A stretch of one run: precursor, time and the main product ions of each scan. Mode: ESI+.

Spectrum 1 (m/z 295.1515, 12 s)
| m/z | rel. int. |
|---|---|
| 126.9737 | 8 |
| 138.9752 | 8 |
| 144.9834 | 12 |
| 162.9939 | 21 |
| 172.9777 | 10 |
| 176.9345 | 9 |
| 182.9649 | 14 |
| 188.9268 | 29 |
| 190.9282 | 7 |
| 190.9888 | 36 |
| 193.9443 | 10 |
| 194.9447 | 22 |
| 200.9752 | 15 |
| 206.9391 | 38 |
| 207.9431 | 9 |
| 214.9652 | 9 |
| 218.9833 | 32 |
| 219.9852 | 19 |
| 220.9831 | 10 |
| 222.9437 | 8 |
| 224.9491 | 24 |
| 234.9345 | 15 |
| 242.9594 | 100 |
| 243.9609 | 35 |
| 244.9595 | 33 |
| 252.9435 | 26 |
| 270.9557 | 64 |
| 272.9499 | 16 |

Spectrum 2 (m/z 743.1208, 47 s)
| m/z | rel. int. |
|---|---|
| 99.9763 | 1 |
| 105.0709 | 17 |
| 122.0959 | 22 |
| 540.0067 | 6 |
| 622.0289 | 100 |
| 623.0311 | 17 |

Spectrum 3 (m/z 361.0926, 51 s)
| m/z | rel. int. |
|---|---|
| 123.0432 | 20 |
| 137.0236 | 6 |
| 161.0573 | 10 |
| 203.0228 | 5 |
| 211.0760 | 6 |
| 216.1262 | 5 |
| 221.0336 | 5 |
| 223.0767 | 12 |
| 225.0918 | 6 |
| 227.0689 | 11 |
| 233.0582 | 6 |
| 235.0747 | 6 |
| 241.0862 | 6 |
| 251.0698 | 42 |
| 252.0760 | 13 |
| 253.0865 | 8 |
| 263.0712 | 7 |
| 269.0813 | 52 |
| 270.0829 | 7 |
| 279.0655 | 100 |
| 280.0696 | 16 |
| 281.0792 | 21 |
| 297.0750 | 26 |
| 298.0804 | 10 |
| 307.0594 | 24 |
| 308.0623 | 8 |
| 325.0714 | 26 |
| 326.0725 | 11 |

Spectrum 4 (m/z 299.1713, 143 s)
| m/z | rel. int. |
|---|---|
| 86.0982 | 10 |
| 100.0774 | 6 |
| 101.0607 | 6 |
| 110.1001 | 7 |
| 123.0836 | 7 |
| 136.0782 | 5 |
| 148.0754 | 5 |
| 150.0924 | 5 |
| 153.1023 | 5 |
| 154.0958 | 5 |
| 171.1124 | 6 |
| 180.1006 | 5 |
| 182.0923 | 10 |
| 281.1594 | 11 |
| 297.1426 | 6 |
| 299.1705 | 100 |

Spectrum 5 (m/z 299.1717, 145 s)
| m/z | rel. int. |
|---|---|
| 136.0857 | 6 |
| 137.0944 | 6 |
| 151.0756 | 5 |
| 153.0223 | 5 |
| 153.1087 | 6 |
| 154.0972 | 9 |
| 164.0825 | 11 |
| 181.1093 | 6 |
| 221.0420 | 4 |
| 281.1615 | 6 |
| 282.1639 | 5 |
| 299.1721 | 100 |

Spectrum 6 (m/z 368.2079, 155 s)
| m/z | rel. int. |
|---|---|
| 84.0732 | 6 |
| 101.0589 | 11 |
| 110.0711 | 16 |
| 112.0906 | 6 |
| 122.0599 | 6 |
| 123.0427 | 7 |
| 144.1041 | 7 |
| 162.0605 | 8 |
| 165.0553 | 7 |
| 222.1109 | 9 |
| 223.1219 | 14 |
| 232.1364 | 14 |
| 250.1426 | 8 |
| 251.1285 | 6 |
| 256.1729 | 6 |
| 266.1016 | 7 |
| 268.1573 | 20 |
| 271.1414 | 5 |
| 281.1532 | 8 |
| 337.1886 | 6 |
| 368.2073 | 100 |

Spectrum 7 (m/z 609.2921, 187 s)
| m/z | rel. int. |
|---|---|
| 122.0629 | 4 |
| 124.0743 | 8 |
| 136.0753 | 4 |
| 140.0716 | 53 |
| 141.0717 | 3 |
| 142.0863 | 46 |
| 143.0896 | 4 |
| 146.0621 | 3 |
| 148.0758 | 55 |
| 149.0786 | 7 |
| 154.0870 | 6 |
| 164.0711 | 40 |
| 165.0758 | 3 |
| 182.0813 | 66 |
| 183.0850 | 5 |
| 287.1389 | 100 |
| 288.1412 | 14 |
| 289.1436 | 3 |
| 305.1471 | 4 |
| 311.1413 | 4 |
| 321.1423 | 7 |
| 323.1616 | 14 |
| 329.1495 | 11 |
| 345.1476 | 4 |
| 438.1983 | 4 |
| 456.2124 | 3 |
| 468.2227 | 5 |
| 609.2966 | 7 |

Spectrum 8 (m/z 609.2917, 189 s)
| m/z | rel. int. |
|---|---|
| 120.0787 | 5 |
| 122.0607 | 9 |
| 124.0772 | 10 |
| 136.0765 | 5 |
| 140.0709 | 58 |
| 141.0742 | 7 |
| 142.0867 | 58 |
| 143.0894 | 8 |
| 148.0763 | 74 |
| 149.0788 | 7 |
| 154.0869 | 5 |
| 164.0715 | 41 |
| 182.0807 | 58 |
| 183.0871 | 5 |
| 247.1058 | 5 |
| 287.1395 | 100 |
| 288.1413 | 21 |
| 298.1329 | 5 |
| 315.1332 | 6 |
| 321.1436 | 7 |
| 323.1595 | 10 |
| 329.1519 | 8 |
| 345.1447 | 6 |
| 438.2072 | 7 |
| 456.2109 | 6 |
| 468.2128 | 7 |
| 607.1905 | 4 |
| 609.2982 | 7 |

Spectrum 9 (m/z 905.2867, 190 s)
| m/z | rel. int. |
|---|---|
| 147.0412 | 3 |
| 417.1934 | 3 |
| 483.0985 | 3 |
| 557.2022 | 3 |
| 576.1868 | 4 |
| 621.1100 | 3 |
| 903.2687 | 6 |
| 905.2842 | 100 |

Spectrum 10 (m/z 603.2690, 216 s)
| m/z | rel. int. |
|---|---|
| 86.0961 | 2 |
| 120.0812 | 4 |
| 136.0414 | 1 |
| 137.0611 | 2 |
| 147.0422 | 2 |
| 209.0781 | 2 |
| 223.0957 | 1 |
| 227.0594 | 18 |
| 228.0615 | 2 |
| 245.0700 | 34 |
| 246.0743 | 5 |
| 249.0923 | 2 |
| 263.0803 | 56 |
| 264.0828 | 8 |
| 267.0738 | 2 |
| 269.1282 | 2 |
| 281.0889 | 4 |
| 287.1296 | 1 |
| 317.1127 | 2 |
| 339.0902 | 1 |
| 360.1640 | 1 |
| 383.0997 | 1 |
| 415.1635 | 100 |
| 416.1673 | 17 |
| 417.1649 | 4 |
| 419.1606 | 6 |
| 433.1740 | 6 |
| 434.1903 | 2 |

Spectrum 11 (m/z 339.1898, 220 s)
| m/z | rel. int. |
|---|---|
| 105.0677 | 2 |
| 110.1073 | 2 |
| 120.0848 | 2 |
| 122.0608 | 8 |
| 123.0449 | 2 |
| 126.0924 | 3 |
| 135.0445 | 2 |
| 136.0763 | 28 |
| 138.0959 | 4 |
| 142.0635 | 2 |
| 145.1037 | 2 |
| 149.0616 | 3 |
| 150.0564 | 3 |
| 152.0712 | 8 |
| 163.0369 | 3 |
| 164.0395 | 4 |
| 164.0709 | 100 |
| 165.0742 | 11 |
| 166.0782 | 4 |
| 179.1205 | 3 |
| 181.0886 | 2 |
| 182.0807 | 15 |
| 183.0853 | 3 |
| 225.0885 | 2 |
| 249.0989 | 2 |
| 267.0989 | 2 |
| 323.1222 | 4 |
| 337.1629 | 2 |

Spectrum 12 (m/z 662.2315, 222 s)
| m/z | rel. int. |
|---|---|
| 225.0917 | 2 |
| 249.0916 | 3 |
| 253.0867 | 3 |
| 267.1021 | 21 |
| 268.1058 | 4 |
| 277.0869 | 2 |
| 285.1130 | 3 |
| 295.0970 | 100 |
| 296.1004 | 20 |
| 297.1037 | 3 |
| 313.1073 | 11 |
| 314.1112 | 2 |

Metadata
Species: Ceratotherium simum simum
MS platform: maXis
Preparation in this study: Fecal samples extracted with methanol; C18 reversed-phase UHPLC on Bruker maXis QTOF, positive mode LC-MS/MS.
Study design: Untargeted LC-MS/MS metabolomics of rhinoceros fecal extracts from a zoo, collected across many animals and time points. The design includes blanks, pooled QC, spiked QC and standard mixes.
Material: feces
Extract: methanol
Method: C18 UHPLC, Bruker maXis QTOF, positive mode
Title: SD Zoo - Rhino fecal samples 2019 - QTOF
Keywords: rhino, transition, fecal metabolome
Accession: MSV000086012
